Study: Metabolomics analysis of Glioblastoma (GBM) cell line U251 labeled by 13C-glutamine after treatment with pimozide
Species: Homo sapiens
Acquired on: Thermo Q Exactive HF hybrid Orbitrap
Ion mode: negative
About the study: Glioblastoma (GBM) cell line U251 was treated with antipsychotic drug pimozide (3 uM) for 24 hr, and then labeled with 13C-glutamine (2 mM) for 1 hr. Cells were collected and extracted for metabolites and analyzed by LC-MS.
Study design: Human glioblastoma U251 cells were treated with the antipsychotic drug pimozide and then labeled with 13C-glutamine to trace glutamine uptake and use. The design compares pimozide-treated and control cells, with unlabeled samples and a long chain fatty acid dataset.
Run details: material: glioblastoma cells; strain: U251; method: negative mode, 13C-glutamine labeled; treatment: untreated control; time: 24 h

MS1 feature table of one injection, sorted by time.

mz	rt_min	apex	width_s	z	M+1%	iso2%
439.958	1.56	2.0e5	1	-	-	-
194.030	1.56	9.3e5	2	-	-	-
173.009	1.56	5.6e5	2	-	-	-
177.023	1.56	2.4e5	2	1	13	-
111.009	1.56	1.9e5	2	-	-	-
272.842	1.56	1.5e5	5	-	-	-
361.992	1.57	4.2e5	1	-	-	-
438.082	1.57	2.8e5	1	-	-	-
372.021	1.57	1.8e5	1	-	-	-
128.010	1.57	1.7e5	1	-	-	-
498.978	1.57	1.6e5	2	-	-	-
494.009	1.58	6.0e5	2	1	15	-
507.956	1.58	4.1e5	2	-	-	-
246.978	1.58	2.7e5	1	-	-	-
567.962	1.58	2.0e5	2	-	-	-
499.955	1.58	1.7e5	2	1	17	28
268.960	1.58	1.6e5	1	-	-	-
545.978	1.58	3.8e5	2	-	-	-
257.006	1.58	3.5e5	1	-	-	-
238.094	1.58	3.4e5	1	-	-	-
233.078	1.58	3.7e5	1	-	-	-
563.917	1.58	2.9e5	2	-	-	-
299.099	1.58	2.8e5	1	-	-	-
515.991	1.58	3.8e5	2	-	-	-
157.025	1.58	2.8e5	1	-	-	-
161.039	1.58	1.7e5	1	-	-	-
158.046	1.58	1.6e5	1	-	-	-
149.047	1.59	5.8e5	2	-	-	-
201.989	1.59	4.7e5	1	-	-	-
318.094	1.59	2.6e5	2	1	10	-
178.073	1.59	2.6e5	1	-	-	-
131.036	1.59	2.2e5	2	-	-	-
158.979	1.59	1.6e5	6	-	-	-
154.881	1.60	2.6e5	7	-	-	-
180.041	1.60	7.0e5	1	1	7	-
304.115	1.60	6.5e5	1	1	14	-
268.800	1.60	4.0e5	6	-	-	-
270.798	1.60	2.4e5	5	-	-	-
309.132	1.60	2.1e5	1	-	-	-
171.078	1.60	2.0e5	1	-	-	-
326.097	1.60	1.5e5	1	-	-	-
152.884	1.60	6.9e5	7	-	-	-
180.973	1.60	6.0e5	15	-	-	-
134.009	1.60	4.1e5	1	-	-	-
212.887	1.60	3.8e5	7	-	-	-
110.899	1.60	2.6e5	7	-	-	-
214.884	1.60	2.5e5	6	-	-	-
266.803	1.60	2.2e5	6	-	-	-
208.845	1.60	2.1e5	6	-	-	-
220.871	1.60	1.7e5	5	-	-	-
128.960	1.60	5.7e5	15	-	-	-
115.999	1.60	2.2e5	2	-	-	-
68.996	1.61	2.6e5	6	-	-	-
270.845	1.61	1.5e5	6	-	-	-
210.842	1.61	2.9e5	6	-	-	-
238.931	1.61	2.9e5	7	-	-	-
218.874	1.61	1.7e5	6	-	-	-
114.990	1.61	1.6e5	6	-	-	-
158.847	1.61	7.5e5	2	-	-	-
113.989	1.61	3.9e5	21	-	-	-
170.944	1.61	3.4e5	7	-	-	-
228.903	1.61	2.1e5	6	-	-	-
376.100	1.61	1.9e5	1	-	-	-
208.037	1.61	1.8e5	6	-	-	-
163.025	1.61	1.6e5	1	-	-	-
132.868	1.61	6.4e5	6	-	-	-
134.865	1.61	6.1e5	6	-	-	-
239.065	1.61	5.7e5	1	-	-	-
207.837	1.61	4.4e5	2	-	-	-
248.960	1.61	2.6e5	7	-	-	-
296.890	1.61	1.8e5	4	-	-	-
278.829	1.61	1.5e5	3	-	-	-
205.840	1.62	4.4e5	3	-	-	-
136.863	1.62	2.1e5	6	-	-	-
193.815	1.62	3.1e5	3	-	-	-
130.015	1.62	1.3e6	1	1	3	-
201.802	1.62	5.9e5	3	-	-	-
628.056	1.62	2.6e5	7	-	-	-
269.075	1.62	1.7e5	1	-	-	-
270.910	1.63	7.5e5	1	1	10	64
247.093	1.63	6.4e5	1	1	11	-
61.988	1.63	6.1e5	9	-	-	-
252.110	1.63	4.1e5	1	-	-	-
308.884	1.63	2.7e5	1	-	-	-
277.067	1.63	1.7e5	1	-	-	-
306.887	1.63	2.9e5	1	-	-	-
219.978	1.63	2.3e5	1	-	-	-
261.963	1.63	1.1e6	1	1	3	65
315.081	1.63	1.1e6	1	1	10	-
182.023	1.63	7.9e5	2	1	4	28
266.005	1.63	6.5e5	1	-	-	-
271.990	1.63	4.2e5	1	-	-	-
282.020	1.63	3.5e5	1	-	-	-
321.918	1.63	2.9e5	1	-	-	-
319.921	1.63	2.6e5	1	-	-	-
323.963	1.63	1.8e5	1	-	-	-
373.039	1.63	1.8e5	1	-	-	-
83.025	1.63	1.6e5	7	-	-	-
329.950	1.63	1.5e5	1	-	-	-
74.025	1.63	1.1e6	2	-	-	-
104.035	1.63	9.3e5	2	-	-	-
244.023	1.63	3.8e5	1	-	-	-
530.171	1.63	2.7e5	1	1	26	-
84.045	1.63	2.3e5	1	-	-	-
260.038	1.64	1.9e5	2	-	-	-
190.929	1.64	2.9e5	7	-	-	-
155.010	1.64	1.2e6	2	1	7	-
307.123	1.64	9.4e5	1	1	17	-
359.053	1.64	2.5e5	1	-	-	-
158.020	1.64	1.9e5	2	-	-	-
379.077	1.64	1.6e5	1	-	-	-
111.020	1.64	7.8e5	3	-	-	-
159.023	1.64	7.6e5	2	1	8	-
249.973	1.64	5.5e5	1	-	-	-
114.030	1.64	4.4e5	2	-	-	-
327.917	1.64	1.9e5	1	-	-	-
309.977	1.64	1.6e5	1	-	-	-
247.976	1.65	1.5e6	1	-	-	-
269.958	1.65	6.9e5	1	-	-	-
212.000	1.65	6.7e5	1	-	-	-
258.005	1.65	4.4e5	1	-	-	-
271.955	1.65	2.3e5	1	-	-	-
169.999	1.65	2.3e5	1	-	-	-
226.083	1.65	9.2e5	1	-	-	-
68.050	1.65	3.4e5	1	-	-	-
207.989	1.65	2.8e5	1	-	-	-
172.013	1.65	2.3e5	1	-	-	-
166.996	1.65	2.0e5	1	-	-	-
184.059	1.65	1.3e6	1	-	-	-
228.010	1.65	7.6e5	1	-	-	-
249.991	1.65	2.8e5	1	-	-	-
230.007	1.65	2.7e5	1	-	-	-
163.025	1.65	2.5e5	1	-	-	-
243.098	1.65	6.7e5	1	1	9	-
227.103	1.65	6.2e5	1	-	-	-
302.086	1.65	2.2e5	1	-	-	-
381.042	1.65	2.0e5	1	-	-	-
253.981	1.65	1.9e5	1	-	-	-
316.964	1.65	1.8e5	1	-	-	-
173.057	1.66	1.3e6	1	-	-	-
285.122	1.66	1.2e6	1	-	-	-
278.054	1.66	1.1e6	1	-	-	-
148.980	1.66	9.4e5	1	-	-	-
281.054	1.66	6.0e5	1	-	-	-
139.051	1.66	5.4e5	1	-	-	-
217.119	1.66	4.6e5	1	-	-	-
297.070	1.66	4.0e5	1	-	-	-
280.052	1.66	3.4e5	1	-	-	-
125.001	1.66	3.3e5	1	-	-	-
291.452	1.66	3.0e5	2	-	-	-
302.031	1.66	2.8e5	1	-	-	-
663.020	1.66	2.7e5	1	-	-	-
233.996	1.66	2.3e5	1	-	-	-
208.983	1.66	2.3e5	1	-	-	-
239.044	1.66	2.2e5	1	-	-	-
764.051	1.66	2.2e5	1	-	-	-
283.115	1.66	2.1e5	1	-	-	-
102.056	1.66	2.1e5	2	-	-	-
344.017	1.66	1.8e5	1	-	-	-
278.098	1.66	1.6e5	1	-	-	-
154.999	1.66	1.6e5	1	-	-	-
346.055	1.66	1.4e6	1	1	13	-
175.025	1.66	1.3e6	1	1	6	-
242.078	1.66	1.2e6	1	1	7	-
114.020	1.66	9.3e5	1	-	-	-
148.024	1.66	9.1e5	1	-	-	-
176.056	1.66	8.0e5	1	-	-	-
231.999	1.66	8.0e5	1	-	-	-
332.109	1.66	7.8e5	1	-	-	-
177.041	1.66	7.6e5	1	-	-	-
243.062	1.66	7.3e5	1	-	-	-
288.083	1.66	7.0e5	1	-	-	-
88.040	1.66	7.0e5	1	-	-	-
156.030	1.66	6.0e5	1	-	-	-
286.054	1.66	5.3e5	1	-	-	-
177.050	1.66	5.1e5	1	-	-	-
720.061	1.66	5.0e5	1	1	21	30
149.046	1.66	4.5e5	2	-	-	-
225.008	1.66	4.2e5	1	-	-	-
434.052	1.66	4.2e5	1	-	-	-
221.030	1.66	4.1e5	1	-	-	-
242.028	1.66	3.6e5	1	-	-	-
124.991	1.66	3.4e5	1	-	-	-
233.078	1.66	3.3e5	1	-	-	-
205.035	1.66	3.3e5	1	-	-	-
166.051	1.66	3.2e5	1	-	-	-
362.050	1.66	3.1e5	1	-	-	-
149.028	1.66	2.8e5	1	-	-	-
317.482	1.66	2.7e5	1	-	-	-
162.041	1.66	2.7e5	1	-	-	-
390.115	1.66	2.5e5	1	-	-	-
369.098	1.66	2.5e5	1	-	-	-
119.035	1.66	2.5e5	1	-	-	-
71.014	1.66	2.4e5	1	-	-	-
305.018	1.66	2.4e5	1	-	-	-
171.029	1.66	2.3e5	1	-	-	-
129.019	1.66	2.3e5	1	-	-	-
702.086	1.66	2.1e5	1	-	-	-
229.083	1.66	2.1e5	1	-	-	-
603.033	1.66	1.7e5	1	-	-	-
326.991	1.66	1.7e5	1	-	-	-
474.058	1.66	1.6e5	1	-	-	-
258.059	1.66	1.6e5	1	-	-	-
540.053	1.66	1.5e6	1	1	20	14
588.074	1.66	1.5e6	1	1	19	-
698.078	1.66	1.3e6	1	1	23	45
563.952	1.66	6.2e5	1	-	-	-
576.030	1.66	5.8e5	1	-	-	-
111.009	1.66	4.8e5	1	-	-	-
592.042	1.66	4.1e5	1	2	45	-
730.089	1.66	3.2e5	1	-	-	-
662.603	1.66	3.1e5	1	-	-	-
92.034	1.66	3.0e5	1	-	-	-
578.029	1.66	2.4e5	1	1	30	-
463.999	1.66	2.3e5	1	-	-	-
100.023	1.66	2.5e5	1	-	-	-
144.012	1.66	2.5e5	1	-	-	-
260.057	1.66	2.2e5	1	-	-	-
630.113	1.66	2.1e5	1	-	-	-
213.079	1.66	1.9e5	1	-	-	-
254.071	1.66	1.3e6	1	-	-	-
249.055	1.66	7.7e5	1	-	-	-
503.105	1.66	3.6e5	1	-	-	-
760.080	1.66	1.9e5	1	-	-	-
216.031	1.67	7.9e5	1	-	-	-
566.089	1.67	5.3e5	1	-	-	-
204.033	1.67	3.3e5	2	-	-	-
146.028	1.67	1.5e6	2	-	-	-
248.023	1.67	4.0e5	1	-	-	-
253.040	1.67	2.0e5	1	-	-	-
409.068	1.68	3.9e5	2	-	-	-
651.115	1.68	2.5e5	1	-	-	-
371.050	1.68	2.1e5	2	-	-	-
621.179	1.68	2.1e5	1	-	-	-
344.032	1.68	1.0e6	3	-	-	-
623.194	1.68	7.4e5	1	-	-	-
277.105	1.68	4.3e5	2	-	-	-
75.905	1.68	3.2e5	2	-	-	-
293.083	1.68	1.8e5	2	-	-	-
332.071	1.68	1.7e5	2	-	-	-
657.124	1.68	8.8e5	2	1	30	12
366.033	1.68	6.1e5	3	-	-	-
288.065	1.68	5.7e5	2	-	-	-
262.057	1.68	5.3e5	1	-	-	-
645.175	1.68	3.2e5	1	-	-	-
401.062	1.68	2.5e5	3	-	-	-
331.069	1.68	2.4e5	2	-	-	-
161.046	1.68	2.1e5	2	-	-	-
359.994	1.68	1.9e5	1	-	-	-
77.143	1.68	3.4e5	2	-	-	-
349.049	1.69	2.3e5	3	-	-	-
365.037	1.69	2.2e5	2	-	-	-
195.051	1.69	1.9e5	2	-	-	-
334.078	1.69	2.9e5	3	-	-	-
431.052	1.69	1.7e5	3	-	-	-
304.079	1.70	1.4e6	2	1	11	-
396.045	1.70	1.1e6	3	1	15	-
235.046	1.70	6.9e5	2	-	-	-
369.051	1.70	4.3e5	3	-	-	-
679.107	1.70	2.2e5	2	-	-	-
162.023	1.70	1.8e5	7	-	-	-
286.068	1.70	1.7e5	2	-	-	-
391.033	1.70	4.9e5	2	-	-	-
380.008	1.70	1.8e5	3	-	-	-
335.070	1.70	1.8e5	2	-	-	-
454.004	1.70	1.5e5	1	-	-	-
426.036	1.70	6.4e5	1	-	-	-
443.975	1.70	4.2e5	2	-	-	-
445.973	1.70	3.3e5	2	-	-	-
401.991	1.70	2.7e5	2	-	-	-
448.016	1.70	2.6e5	2	-	-	-
662.102	1.70	2.4e5	1	-	-	-
393.030	1.70	2.2e5	2	-	-	-
222.099	1.71	6.5e5	2	-	-	-
103.040	1.71	4.9e5	2	-	-	-
253.060	1.71	2.3e5	2	-	-	-
134.036	1.71	4.7e5	2	-	-	-
426.027	1.71	4.1e5	1	-	-	-
150.040	1.71	3.1e5	2	-	-	-
149.056	1.71	1.9e5	20	-	-	-
71.014	1.71	1.6e5	3	-	-	-
204.988	1.72	4.3e5	2	-	-	-
309.976	1.72	3.7e5	2	-	-	-
225.061	1.72	3.3e5	37	-	-	-
504.942	1.72	2.0e5	6	-	-	-
115.004	1.72	1.0e6	3	1	3	-
527.970	1.72	5.4e5	6	1	13	-
226.970	1.72	2.1e5	2	-	-	-
275.041	1.72	1.5e5	2	-	-	-
275.017	1.72	1.6e5	17	-	-	-
182.013	1.72	1.8e5	2	-	-	-
271.895	1.72	1.6e5	2	-	-	-
118.931	1.73	1.8e5	28	-	-	-
154.928	1.73	1.4e6	18	-	-	-
164.957	1.73	5.3e5	30	-	-	-
156.925	1.73	4.7e5	17	-	-	-
193.815	1.73	3.4e5	5	-	-	-
124.007	1.73	2.6e5	23	-	-	-
268.801	1.73	2.2e5	5	-	-	-
170.944	1.74	2.9e5	27	-	-	-
204.004	1.74	2.0e5	18	-	-	-
134.943	1.74	2.2e5	19	-	-	-
270.798	1.74	1.5e5	5	-	-	-
113.989	1.74	3.6e5	58	-	-	-
198.808	1.74	1.7e5	4	-	-	-
127.870	1.74	2.4e5	5	-	-	-
215.886	1.75	3.2e5	4	-	-	-
210.028	1.75	2.6e5	22	-	-	-
228.903	1.75	1.8e5	17	-	-	-
208.845	1.75	1.5e5	5	-	-	-
212.887	1.75	2.3e5	5	-	-	-
257.820	1.75	2.2e5	4	-	-	-
201.802	1.75	7.3e5	4	-	-	-
255.822	1.75	2.3e5	4	-	-	-
110.899	1.75	1.9e5	19	-	-	-
96.922	1.76	7.7e5	17	-	-	-
150.887	1.76	5.1e5	14	-	-	-
152.884	1.76	5.1e5	13	-	-	-
108.902	1.76	2.9e5	21	-	-	-
238.932	1.76	2.5e5	21	-	-	-
210.842	1.76	1.8e5	5	-	-	-
128.960	1.76	5.6e5	93	-	-	-
148.980	1.76	5.5e5	15	-	-	-
180.973	1.76	5.3e5	38	-	-	-
213.889	1.76	4.6e5	4	-	-	-
132.946	1.76	6.4e5	22	-	-	-
154.881	1.76	1.7e5	13	-	-	-
187.042	1.76	2.7e5	13	-	-	-
248.960	1.76	2.6e5	28	-	-	-
209.021	1.77	2.0e5	13	-	-	-
201.038	1.77	1.6e5	5	-	-	-
270.960	1.80	8.4e5	5	-	-	-
254.988	1.80	2.6e5	5	-	-	-
272.955	1.80	2.5e5	4	-	-	-
328.919	1.80	2.4e5	5	-	-	-
173.009	1.81	3.8e5	5	-	-	-
217.015	1.81	3.3e5	5	-	-	-
263.020	1.81	2.0e5	5	-	-	-
285.002	1.81	1.8e5	4	-	-	-
248.978	1.81	1.5e6	5	-	-	-
252.992	1.81	7.8e5	5	1	16	-
274.974	1.81	4.1e5	5	1	18	-
213.002	1.81	3.5e5	5	-	-	-
280.989	1.81	3.0e5	4	-	-	-
177.023	1.81	1.7e5	4	-	-	-
115.022	1.81	7.4e5	5	1	9	-
114.019	1.81	7.0e5	5	-	-	-
176.056	1.81	2.9e5	5	-	-	-
250.974	1.82	4.2e5	4	-	-	-
83.025	1.82	1.8e5	47	-	-	-
310.978	1.82	2.1e5	5	-	-	-
231.999	1.84	1.6e5	16	-	-	-
69.009	1.87	3.0e5	64	-	-	-
628.056	1.88	3.2e5	30	-	-	-
205.840	1.93	4.0e5	25	-	-	-
255.822	1.93	3.5e5	27	-	-	-
158.847	1.94	8.8e5	23	-	-	-
213.889	1.94	4.9e5	14	-	-	-
125.873	1.94	3.9e5	17	-	-	-
607.077	1.94	2.6e5	37	-	-	-
127.870	1.94	2.6e5	15	-	-	-
198.808	1.96	1.7e5	17	-	-	-
215.886	1.97	3.2e5	13	-	-	-
207.837	1.97	3.6e5	26	-	-	-
179.841	1.98	1.7e5	24	-	-	-
206.002	1.98	1.7e5	23	-	-	-
257.819	2.00	3.2e5	27	-	-	-
161.843	2.01	3.4e5	26	-	-	-
163.840	2.05	3.1e5	26	-	-	-
216.031	2.05	2.9e5	24	-	-	-
180.900	2.05	2.0e5	51	-	-	-
148.044	2.07	1.2e6	25	-	-	-
289.067	2.07	5.4e5	8	-	-	-
166.833	2.09	5.0e5	24	-	-	-
126.936	2.15	1.7e5	5	-	-	-
175.044	2.17	4.9e5	36	-	-	-
364.035	2.17	3.8e5	33	-	-	-
388.014	2.17	1.9e5	24	1	8	-
386.017	2.17	5.5e5	32	-	-	-
293.175	2.20	3.1e5	1	1	18	-
199.097	2.20	2.7e5	1	-	-	-
253.083	2.21	1.2e6	1	1	11	2
185.082	2.21	3.5e5	2	1	7	-
211.097	2.21	1.9e5	1	-	-	-
129.056	2.21	2.5e5	2	-	-	-
270.207	2.21	2.2e5	1	-	-	-
173.082	2.21	1.6e5	1	-	-	-
213.015	2.21	2.2e5	1	1	9	-
255.066	2.22	2.7e5	1	1	8	-
152.035	2.22	1.5e5	1	-	-	-
121.029	2.24	4.7e5	11	1	6	-
310.163	2.25	4.1e5	2	-	-	-
405.015	2.25	1.8e5	2	-	-	-
278.152	2.26	1.6e6	2	1	14	30
300.135	2.26	2.0e5	2	1	13	33
295.890	2.26	1.9e5	7	-	-	-
293.894	2.27	2.1e5	7	-	-	-
171.066	2.29	2.6e5	4	-	-	-
201.039	2.29	2.5e5	8	-	-	-
129.038	2.29	1.7e5	8	-	-	-
